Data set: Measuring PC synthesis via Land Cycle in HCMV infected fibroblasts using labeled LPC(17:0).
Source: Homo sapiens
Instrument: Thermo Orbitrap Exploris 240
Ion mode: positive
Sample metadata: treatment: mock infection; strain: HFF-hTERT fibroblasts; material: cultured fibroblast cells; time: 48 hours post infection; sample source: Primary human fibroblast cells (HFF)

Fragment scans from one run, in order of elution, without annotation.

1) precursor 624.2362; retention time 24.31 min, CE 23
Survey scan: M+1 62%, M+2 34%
strong (>30%): 329.2184 228.9381 339.2504 147.9299 337.9626 249.9145 259.0271 279.8316 274.7857

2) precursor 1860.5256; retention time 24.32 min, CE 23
strong (>30%): 202.0890 161.1653 860.1091 244.2256 1849.7767 438.1251 1004.1847 649.7692 360.4938 156.1490 438.1682

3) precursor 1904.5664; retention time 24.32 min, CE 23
strong (>30%): 202.0890 1508.6676 275.1279 1470.5940 807.4567 549.4631 355.4059 214.2205

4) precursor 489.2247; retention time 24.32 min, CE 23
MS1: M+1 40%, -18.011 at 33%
strong (>30%): 489.2249
medium (5-30%): 51.9904 399.8377 95.9130 323.1777 234.7320 208.8045 251.0733

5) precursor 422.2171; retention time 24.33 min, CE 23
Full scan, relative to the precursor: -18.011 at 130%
strong (>30%): 407.9199 56.9582 235.0223 256.7864 107.0492 60.9534

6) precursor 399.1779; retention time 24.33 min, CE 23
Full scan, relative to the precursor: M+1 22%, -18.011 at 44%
strong (>30%): 399.1779
medium (5-30%): 203.0858
weak (<5%): 256.7513 130.0897 190.7990 331.6845

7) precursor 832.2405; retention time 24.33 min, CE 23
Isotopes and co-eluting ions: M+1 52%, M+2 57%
strong (>30%): 355.0697
medium (5-30%): 299.0615 429.0897 281.0523 503.1064 200.9099 101.0317 101.0360 220.9919 223.9883

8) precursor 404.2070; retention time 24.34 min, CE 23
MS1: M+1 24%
strong (>30%): 112.1681 57.2547 150.6922 197.6361 62.2578 376.4768 118.1092 97.6200

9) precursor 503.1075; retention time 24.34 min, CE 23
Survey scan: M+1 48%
strong (>30%): 299.0620 415.0372
medium (5-30%): 344.9760 281.0498 359.0287 408.9798 339.3020 82.9658

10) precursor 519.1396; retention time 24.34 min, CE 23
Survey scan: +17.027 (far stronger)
strong (>30%): 299.0620 66.9912 251.9046 103.8754 306.6738 434.6865 59.9644 180.1726

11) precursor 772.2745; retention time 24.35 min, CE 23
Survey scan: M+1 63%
strong (>30%): 80.9479 144.8181 282.6954 369.1213 205.0201 566.3570 550.3290 583.9872 87.0559 142.0800

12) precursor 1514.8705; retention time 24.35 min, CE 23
strong (>30%): 1178.4691 970.7348 1079.4805 950.8649 434.4800 178.8321 504.0262 335.2536 244.2034 419.2090 1121.7155 283.9284 233.2344 266.8607 185.3819 253.6626 224.9550

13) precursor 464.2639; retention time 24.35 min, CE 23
strong (>30%): 396.9473 368.7515 254.0591 377.9231

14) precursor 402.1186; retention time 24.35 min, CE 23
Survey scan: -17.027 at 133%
strong (>30%): 215.9729 114.0907 59.0699 243.7298 101.8567 201.2278 94.8759

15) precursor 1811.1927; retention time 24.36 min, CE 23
strong (>30%): 1365.0502 660.7222 485.7954 390.2865 178.9109 630.2429 1205.0867 190.2397

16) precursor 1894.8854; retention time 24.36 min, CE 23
strong (>30%): 1325.9886 1421.2739 1341.4958 212.1443 261.0453 184.0139 221.1356 176.5515 477.0335

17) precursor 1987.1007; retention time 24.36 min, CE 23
strong (>30%): 486.9620 153.8933 741.7202 619.9535 438.9090 427.4486 467.9760 207.4235 198.9075

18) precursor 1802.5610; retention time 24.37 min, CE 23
strong (>30%): 202.0889 1589.5920 1417.0823 205.9291 180.2418 232.2775 727.1075 907.0008 428.3145 274.5449 877.3157 354.5164 389.3018 362.6153 187.6627 419.5704

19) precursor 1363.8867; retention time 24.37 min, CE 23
strong (>30%): 693.2118 692.6048 387.2968 557.8909 708.2758 224.0844 348.0298 391.0931

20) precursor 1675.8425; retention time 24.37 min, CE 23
strong (>30%): 849.1918 777.3981 1426.6022 556.1642 222.4761 160.0356 238.2979

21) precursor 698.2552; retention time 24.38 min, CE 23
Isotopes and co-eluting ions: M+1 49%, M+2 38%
strong (>30%): 369.1217 239.0949 599.4869 97.0996 160.1996 380.1706

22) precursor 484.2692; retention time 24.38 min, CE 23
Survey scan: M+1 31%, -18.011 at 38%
strong (>30%): 484.2747 202.0890 305.0725 148.1046 335.0630 282.3286 217.8675 221.9773 327.1308 218.2231

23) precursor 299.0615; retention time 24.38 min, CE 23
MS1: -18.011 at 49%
strong (>30%): 202.0657 299.0613 180.8684 52.9984 72.0984

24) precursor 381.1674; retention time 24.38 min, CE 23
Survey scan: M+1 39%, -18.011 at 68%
strong (>30%): 381.1671
medium (5-30%): 76.8840 81.0540 53.0472 118.9491 203.0703 92.1165 60.9485 292.8714 157.0045 378.7716

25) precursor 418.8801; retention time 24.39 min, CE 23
strong (>30%): 318.7012 85.8490 282.9056 60.8591 69.3530 104.3839 67.4104 140.4100 73.5863 97.3294 78.6227

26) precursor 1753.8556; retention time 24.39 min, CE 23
strong (>30%): 202.0890 989.3795 152.7134 487.3304 398.3212 374.5777 647.6777 575.7083 234.5211 1336.9559 513.0933 184.6694 254.1998 487.5063 206.5778

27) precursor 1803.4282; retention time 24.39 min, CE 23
strong (>30%): 202.0891 190.4010 178.7748 396.7190 181.4513 167.2690

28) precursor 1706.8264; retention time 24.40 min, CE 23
strong (>30%): 634.6492 151.6760 247.4321 260.4852

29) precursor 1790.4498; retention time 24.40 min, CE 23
strong (>30%): 720.9144 294.3181 184.0036 172.4234 356.9074 398.2996 206.3126

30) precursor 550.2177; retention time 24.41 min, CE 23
strong (>30%): 202.0890 202.0657 537.3681 89.0774 207.8714 460.2799 396.6735 224.1815 410.1597 260.3226
